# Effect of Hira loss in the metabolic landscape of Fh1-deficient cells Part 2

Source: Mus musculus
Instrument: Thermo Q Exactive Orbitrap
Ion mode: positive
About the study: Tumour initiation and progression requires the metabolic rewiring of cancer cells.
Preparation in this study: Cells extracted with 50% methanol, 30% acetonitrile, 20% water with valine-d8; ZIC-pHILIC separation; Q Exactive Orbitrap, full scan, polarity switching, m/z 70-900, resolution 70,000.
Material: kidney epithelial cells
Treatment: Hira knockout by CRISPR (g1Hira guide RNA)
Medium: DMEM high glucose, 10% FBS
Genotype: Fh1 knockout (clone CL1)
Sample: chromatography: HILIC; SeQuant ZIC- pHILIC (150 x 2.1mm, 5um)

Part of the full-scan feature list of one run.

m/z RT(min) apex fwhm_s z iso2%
114.066 3.46 1.4e8 12 1 -
115.069 3.46 6.1e6 11 1 -
325.154 3.46 3.0e6 14 1 5
115.063 3.46 1.6e6 12 1 -
171.113 3.52 8.6e6 53 - -
141.066 3.52 2.0e6 15 1 -
149.060 3.56 2.2e6 5 - -
118.086 3.58 2.8e6 16 - -
166.077 3.58 1.8e6 16 - -
86.096 3.58 1.7e6 12 - -
166.092 3.62 1.9e6 11 - -
149.060 3.64 5.0e6 9 1 -
190.086 3.64 3.8e6 13 1 -
166.086 3.66 6.6e8 13 1 -
120.081 3.66 2.8e8 11 1 -
121.084 3.66 2.3e7 13 1 -
103.054 3.66 2.3e7 7 1 -
234.077 3.66 1.1e7 20 1 -
207.113 3.66 5.6e6 13 1 -
131.049 3.66 5.4e6 11 1 -
118.065 3.66 5.0e6 13 1 18
144.081 3.66 3.6e6 13 1 -
107.049 3.66 2.9e6 11 1 -
167.083 3.66 2.8e6 11 - -
404.218 3.66 1.9e6 16 - -
171.113 3.68 1.1e7 71 1 -
103.054 3.71 1.9e7 11 1 -
86.096 3.90 5.9e6 11 1 -
104.071 3.94 3.6e6 41 - -
130.050 4.02 5.8e6 10 - -
132.096 4.13 2.5e6 11 - -
83.060 4.21 3.2e6 63 1 -
87.100 4.21 3.0e6 24 - -
187.108 4.21 1.5e6 33 - -
132.102 4.23 4.2e8 41 1 -
86.096 4.23 5.5e7 11 1 -
219.097 4.23 5.9e6 27 - -
173.128 4.23 5.3e6 41 1 -
133.099 4.23 1.6e6 12 1 -
241.079 4.25 3.6e6 19 1 -
132.098 4.27 3.1e6 16 - -
150.058 4.27 2.6e6 12 - -
132.117 4.27 1.5e6 9 - -
204.123 4.33 6.8e7 21 1 -
162.076 4.38 1.9e7 15 1 1
150.058 4.38 4.3e6 6 - -
130.050 4.40 6.8e6 5 1 -
118.086 4.56 1.7e8 21 1 -
370.233 4.56 2.0e6 58 - -
133.032 4.58 6.4e6 6 - -
119.090 4.61 9.4e6 21 1 -
87.100 4.61 3.2e6 18 - -
189.087 4.61 2.0e6 38 - -
132.097 4.63 2.8e6 23 - -
235.165 4.63 2.7e6 15 1 -
104.053 4.65 3.3e6 6 - -
86.096 4.67 5.5e7 18 - -
132.098 4.69 2.5e6 16 - -
150.058 4.73 1.2e8 7 - -
133.105 4.77 1.0e7 5 - -
135.027 4.79 2.7e6 8 - -
150.058 4.81 1.9e8 5 - -
102.055 4.86 3.1e6 10 1 -
150.058 4.88 2.3e8 14 1 4
133.032 4.88 7.0e7 21 1 5
104.053 4.88 1.5e7 20 1 -
445.165 4.88 2.9e6 69 - -
250.051 4.90 1.5e6 74 - -
102.055 4.92 3.0e6 11 1 -
150.065 4.94 1.7e6 20 - -
148.043 4.96 1.7e6 15 - -
104.071 5.09 2.7e6 5 - -
159.092 5.17 1.8e6 9 1 -
146.060 5.21 1.7e6 20 - -
205.097 5.23 6.9e7 20 1 -
188.071 5.23 4.9e7 20 1 1
416.185 5.25 2.9e6 24 1 -
409.187 5.25 1.8e6 15 1 -
104.071 5.61 5.3e6 35 - -
72.081 5.61 2.1e6 6 - -
148.097 5.61 1.8e6 29 1 -
72.081 5.67 4.6e6 4 - -
132.102 5.76 2.2e6 10 - -
194.084 5.78 5.9e6 192 - -
171.113 5.80 1.1e7 190 - -
356.218 5.82 2.1e6 40 - -
118.086 5.86 1.0e8 11 - -
126.136 5.86 2.3e7 9 - -
72.081 5.89 1.5e7 19 - -
166.072 5.95 1.6e6 20 - -
118.086 5.97 1.3e8 20 1 -
159.113 6.01 1.8e6 28 - -
124.087 6.01 1.6e6 23 - -
119.090 6.07 7.2e6 13 1 -
80.131 6.07 6.5e6 19 - -
126.136 6.14 3.9e7 24 1 1
170.092 6.14 2.2e7 33 1 -
72.081 6.14 1.5e7 20 - -
124.087 6.20 2.0e6 11 1 -
116.071 6.41 1.4e8 11 - -
70.065 6.41 2.0e6 11 - -
327.158 6.45 4.0e6 43 - -
83.060 6.45 2.9e6 9 - -
116.071 6.56 1.9e8 15 1 -
117.074 6.56 1.1e7 29 1 -
83.060 6.60 2.5e6 13 - -
116.066 6.60 1.7e6 25 - -
70.065 6.62 2.7e6 15 1 -
116.067 6.64 1.6e6 11 - -
146.081 7.02 1.6e6 25 - -
134.081 7.04 1.7e6 20 - -
116.071 7.19 2.1e6 9 - -
146.117 7.23 1.8e6 11 - -
123.044 7.25 3.7e6 9 - -
128.071 7.29 2.1e6 25 - -
212.118 7.29 1.7e6 58 - -
122.081 7.33 8.2e6 17 1 -
104.071 7.33 3.4e6 39 1 -
102.128 7.35 5.9e6 12 1 -
212.095 7.37 1.2e8 68 1 5
234.077 7.37 6.6e6 41 - -
239.139 7.37 3.9e6 73 1 -
104.071 7.37 3.5e6 9 1 -
203.052 7.37 1.8e6 29 - -
165.054 7.39 2.5e7 12 - -
190.107 7.39 1.8e6 80 - -
123.044 7.41 6.8e6 10 - -
180.087 7.48 2.1e6 21 1 -
162.112 7.52 5.1e7 32 1 1
123.044 7.52 8.6e6 6 - -
160.133 7.58 1.5e6 20 - -
182.081 7.62 1.7e8 36 - -
147.044 7.62 6.0e6 29 1 -
119.049 7.62 4.9e6 38 - -
166.058 7.62 3.4e6 35 - -
165.055 7.68 3.5e7 29 - -
183.084 7.68 1.7e7 35 1 -
123.044 7.68 9.5e6 18 1 -
223.108 7.68 2.1e6 39 - -
136.076 7.71 3.4e7 36 1 -
104.071 7.71 2.2e6 9 - -
182.078 7.71 2.1e6 14 - -
146.117 7.77 3.9e7 8 1 -
147.121 7.77 3.2e6 14 - -
137.079 7.81 2.4e6 9 - -
123.044 7.89 7.0e6 11 - -
167.048 7.96 2.5e6 19 1 5
102.128 7.98 2.5e6 21 1 -
117.066 8.36 1.5e6 9 - -
336.053 8.48 1.9e6 51 - -
707.075 8.50 2.3e6 53 - -
553.058 8.50 2.1e6 37 - -
285.047 8.50 1.5e6 48 - -
552.060 8.53 2.4e6 42 - -
711.069 8.57 2.0e7 53 1 -
717.060 8.57 1.1e7 52 1 42
338.050 8.57 4.1e6 48 - -
497.060 8.57 4.0e6 52 - -
607.060 8.57 1.6e6 38 1 56
605.063 8.57 1.5e6 48 - -
713.066 8.59 2.5e7 51 1 77
709.072 8.59 1.0e7 53 1 -
499.057 8.59 4.9e6 56 - -
446.054 8.59 4.5e6 51 - -
444.056 8.59 3.8e6 54 1 -
501.054 8.59 3.7e6 56 - -
448.051 8.59 2.7e6 51 - -
391.053 8.59 1.5e6 49 - -
340.047 8.61 3.4e6 48 - -
554.057 8.61 2.0e6 35 - -
503.051 8.61 1.8e6 52 1 35
551.061 8.61 1.6e6 37 - -
166.053 8.69 6.3e6 6 1 4
175.108 8.72 6.2e6 8 1 2
117.066 8.72 4.0e6 10 1 -
239.139 8.74 3.2e6 31 1 -
104.071 8.80 5.2e6 9 - -
90.055 8.86 1.7e6 13 - -
247.129 8.88 1.7e6 11 1 -
190.107 8.94 4.2e6 49 - -
188.103 8.97 1.3e7 19 1 -
247.058 8.97 2.5e6 10 1 -
445.164 9.01 3.0e6 29 - -
423.182 9.01 1.6e6 31 - -
104.071 9.03 1.2e7 27 1 -
229.118 9.03 2.5e6 46 - -
180.087 9.03 1.5e6 14 1 43
250.051 9.09 2.1e6 39 1 -
275.135 9.11 4.9e6 15 1 -
234.077 9.15 3.5e7 34 1 5
171.113 9.15 1.7e7 49 1 -
292.096 9.15 2.2e6 11 1 8
194.084 9.17 8.1e6 50 - -
83.060 9.19 2.7e6 19 - -
83.060 9.26 2.6e6 6 - -
161.092 9.26 1.6e6 14 - -
120.069 9.26 1.5e6 11 - -
212.095 9.28 1.7e8 51 1 5
120.065 9.30 2.9e8 12 1 1
102.055 9.30 5.3e7 12 1 -
121.069 9.30 1.3e7 7 1 -
74.060 9.32 1.7e7 11 1 -
203.052 9.32 3.0e6 27 1 -
133.061 9.32 1.7e6 14 - -
121.069 9.34 9.9e6 6 - -
132.077 9.36 2.6e6 4 - -
280.092 9.44 1.3e7 9 1 1
104.107 9.44 4.2e6 9 - -
469.198 9.44 1.6e6 11 1 -
349.117 9.46 5.1e7 12 1 4
132.066 9.48 3.8e7 6 1 -
126.022 9.48 7.7e6 4 - -
90.055 9.53 5.7e6 5 - -
104.107 9.57 5.7e6 7 1 -
128.018 9.59 6.5e6 5 - -
90.055 9.61 3.7e7 5 - -
156.077 9.61 2.6e7 7 - -
132.071 9.61 7.2e6 7 - -
83.060 9.61 3.1e6 7 - -
79.021 9.61 1.8e6 52 - -
251.037 9.63 1.5e7 10 1 9
167.049 9.63 7.2e6 12 1 -
132.061 9.63 5.3e6 16 - -
501.066 9.63 2.1e6 9 - -
108.011 9.63 2.1e6 11 - -
126.022 9.65 1.7e8 11 1 1
104.107 9.65 6.2e6 5 - -
376.051 9.65 2.2e6 9 - -
258.136 9.65 1.8e6 6 - -
132.082 9.67 9.1e6 17 - -
132.068 9.67 4.3e6 15 - -
132.035 9.67 3.3e6 12 - -
127.021 9.67 1.9e6 11 - -
465.099 9.67 1.7e6 10 - -
133.074 9.69 1.6e7 19 - -
132.091 9.69 5.8e6 10 - -
215.070 9.69 4.3e6 11 - -
132.059 9.69 3.2e6 10 - -
90.055 9.71 5.3e7 12 1 1
156.077 9.71 5.0e7 6 - -
263.146 9.71 7.9e6 11 1 -
124.999 9.71 1.6e6 14 - -
132.077 9.73 1.4e9 19 1 -
133.080 9.73 6.6e7 19 1 -
258.084 9.73 1.6e6 11 - -
110.071 9.75 7.8e6 15 - -
343.165 9.75 5.0e6 26 1 -
258.092 9.75 2.8e6 29 - -
258.132 9.75 2.2e6 7 - -
389.180 9.77 2.5e7 11 1 2
114.066 9.77 4.3e6 20 - -
132.087 9.77 2.4e6 19 - -
184.073 9.77 2.1e6 36 - -
258.110 9.79 9.5e8 29 1 1
104.107 9.79 7.8e6 7 - -
259.107 9.79 3.7e6 29 - -
132.037 9.79 2.7e6 14 - -
132.095 9.79 2.2e6 17 - -
132.120 9.81 1.7e6 14 - -
102.128 9.81 1.5e6 52 - -
515.213 9.83 1.9e7 10 1 5
258.121 9.83 4.0e6 32 - -
258.087 9.83 2.7e6 7 - -
257.995 9.83 1.7e6 32 - -
129.066 9.90 1.7e7 10 1 -
469.198 9.90 3.5e6 17 1 -
157.080 9.94 4.9e6 20 - -
280.092 9.94 4.4e6 19 1 -
133.080 9.98 1.3e7 8 - -
156.077 10.02 8.3e7 29 1 1
110.027 10.02 1.6e7 11 1 5
110.071 10.04 1.1e7 22 1 -
367.164 10.04 3.8e6 16 1 6
239.139 10.11 1.8e6 22 1 -
234.077 10.13 4.0e6 17 - -
190.107 10.15 1.8e6 22 - -
170.058 10.23 6.4e6 15 - -
147.070 10.23 4.9e6 6 - -
358.164 10.25 1.1e7 22 - -
147.092 10.25 1.6e6 11 - -
84.044 10.27 2.4e7 7 - -
130.045 10.27 4.2e6 9 - -
147.058 10.27 3.0e6 9 - -
130.035 10.27 2.5e6 9 - -
147.067 10.29 2.8e6 16 - -
147.124 10.29 2.7e6 12 - -
130.090 10.29 2.2e6 12 - -
130.043 10.29 2.1e6 9 - -
130.058 10.29 1.8e6 11 - -
147.065 10.29 1.6e6 15 - -
171.076 10.31 3.6e7 15 1 -
102.055 10.31 3.7e6 16 - -
147.076 10.33 1.1e9 15 1 1
130.050 10.33 7.9e8 15 1 1
148.080 10.33 6.0e7 15 1 -
131.053 10.33 4.3e7 15 1 -
101.071 10.33 1.6e7 10 1 -
148.073 10.35 8.4e6 15 1 -
130.045 10.37 4.9e6 15 - -
293.145 10.37 2.2e6 20 - -
169.058 10.40 8.4e6 17 1 -
83.060 10.40 2.8e6 32 - -
102.128 10.40 1.6e6 21 - -
359.168 10.40 1.5e6 22 - -
147.093 10.40 1.5e6 14 - -
104.071 10.42 5.7e6 8 - -
133.061 10.44 4.9e6 11 - -
169.058 10.46 7.7e6 8 1 -
90.055 10.48 2.7e7 6 1 -
104.071 10.52 1.2e7 16 1 -
86.060 10.52 1.6e6 14 - -
87.044 10.52 1.5e6 13 - -
301.142 10.54 1.7e6 13 1 -
102.128 10.56 1.5e6 25 - -
90.055 10.58 2.1e7 6 - -
251.069 10.60 2.2e7 13 1 5
118.086 10.63 2.0e6 10 1 6
76.039 10.63 1.6e6 4 - -
315.158 10.65 1.5e6 16 - -
156.077 10.69 2.9e7 8 - -
666.131 10.69 1.4e7 10 1 7
296.116 10.69 1.7e6 24 1 -
194.084 10.71 7.4e6 41 1 5
110.071 10.71 4.1e6 17 1 -
423.182 10.71 2.1e6 14 1 -
559.157 10.71 1.6e6 9 1 -
212.095 10.73 2.3e8 29 1 5
76.039 10.73 8.4e6 10 1 -
348.070 10.73 3.8e6 14 1 -
190.107 10.73 1.8e6 40 - -
83.060 10.75 2.6e6 5 - -
148.060 10.75 2.4e6 4 - -
106.050 10.77 3.4e7 11 1 1
110.071 10.79 3.3e6 14 - -
88.039 10.79 2.0e6 10 - -
664.116 10.81 1.7e7 12 1 -
361.182 10.81 3.0e6 12 1 -
83.060 10.81 2.6e6 6 - -
332.561 10.83 4.0e6 12 2 -
272.171 10.83 1.7e6 11 1 -
308.091 10.85 3.4e8 15 1 4
519.179 10.85 1.2e7 17 1 7
615.174 10.85 6.7e6 16 1 12
84.044 10.85 2.0e6 9 - -
233.059 10.85 1.6e6 14 1 -
179.048 10.87 3.3e6 16 1 3
123.055 10.89 2.2e6 26 - -
227.114 10.91 2.9e6 12 1 -
216.063 10.94 2.1e7 11 1 2
523.147 10.94 2.3e6 10 1 -
427.151 10.94 2.1e6 9 1 -
131.053 10.96 3.3e6 19 - -
83.060 10.96 2.2e6 20 - -
148.060 10.98 2.0e8 11 1 1
102.055 10.98 8.0e6 11 1 -
84.044 10.98 5.0e6 11 1 -
330.073 11.02 3.5e6 24 1 -
176.103 11.08 4.8e6 10 1 -
159.076 11.08 3.2e6 9 1 -
491.157 11.10 5.0e6 15 1 4
395.161 11.12 1.1e7 31 1 5
249.108 11.12 2.4e6 11 - -
427.106 11.14 2.0e6 24 - -
830.780 11.14 1.6e6 6 2 -
98.984 11.14 1.5e6 5 - -
184.045 11.16 2.6e6 14 - -
262.050 11.18 6.4e6 30 - -
79.021 11.18 1.6e6 457 - -
184.073 11.20 1.7e9 17 1 1
831.030 11.20 2.1e6 10 3 -
367.139 11.22 1.6e8 16 1 2
550.205 11.22 1.1e7 9 1 2
185.070 11.22 6.3e6 15 - -
578.227 11.22 4.5e6 12 1 -
125.000 11.22 4.0e6 16 - -
184.065 11.25 1.2e7 16 - -
258.110 11.25 1.0e7 5 - -
184.080 11.25 8.4e6 15 - -
184.004 11.25 4.1e6 17 - -
184.089 11.25 2.3e6 12 - -
184.143 11.27 4.1e6 12 - -
831.197 11.27 3.5e6 6 - -
184.087 11.27 2.9e6 15 - -
134.045 11.27 2.8e6 10 - -
104.071 11.29 2.1e6 9 - -
184.102 11.31 2.1e6 20 - -
360.150 11.35 3.9e6 24 1 -
83.060 11.35 2.7e6 14 - -
275.053 11.35 2.4e6 11 - -
325.113 11.35 2.2e6 22 1 -
104.107 11.39 3.6e6 5 - -
428.179 11.41 5.6e6 10 1 -
343.123 11.41 3.8e6 24 1 -
206.055 11.41 2.9e6 32 - -
245.113 11.43 7.4e6 11 1 -
365.105 11.45 2.2e6 14 1 -
104.107 11.49 7.1e7 5 - -
184.073 11.58 2.6e8 21 - -
192.032 11.58 4.2e6 9 1 5
83.060 11.58 2.1e6 11 - -
